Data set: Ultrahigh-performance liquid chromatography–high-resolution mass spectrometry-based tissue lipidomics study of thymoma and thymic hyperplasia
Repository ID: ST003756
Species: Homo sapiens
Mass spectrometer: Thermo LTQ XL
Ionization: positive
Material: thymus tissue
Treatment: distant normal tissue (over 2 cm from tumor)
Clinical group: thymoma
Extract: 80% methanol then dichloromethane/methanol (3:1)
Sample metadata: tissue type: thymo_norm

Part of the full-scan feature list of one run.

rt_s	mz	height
926	963.832	5.1e3
926	920.788	4.3e3
926	722.626	3.9e3
926	112.075	3.5e3
926	854.742	3.0e3
926	714.647	2.9e3
926	626.582	2.9e3
926	964.796	2.8e3
927	660.662	5.9e3
927	696.646	5.8e3
927	892.756	3.3e3
927	429.293	2.9e3
928	912.762	1.9e4
928	576.568	4.3e3
928	196.154	3.4e3
928	972.818	3.0e3
929	694.631	4.5e3
929	603.588	3.1e3
929	994.822	2.7e3
929	919.774	2.7e3
929	869.721	2.7e3
929	316.963	2.6e3
930	679.705	6.4e4
930	608.631	7.4e3
930	946.803	5.3e3
930	707.735	3.9e3
931	874.320	1.4e4
931	710.626	1.3e4
931	875.321	1.3e4
931	628.599	9.4e3
931	876.318	9.3e3
931	835.717	3.5e3
931	1010.835	3.1e3
931	775.662	2.9e3
931	268.075	2.8e3
931	174.112	2.5e3
932	940.793	3.8e4
932	913.765	1.2e4
932	862.745	9.5e3
932	887.748	9.0e3
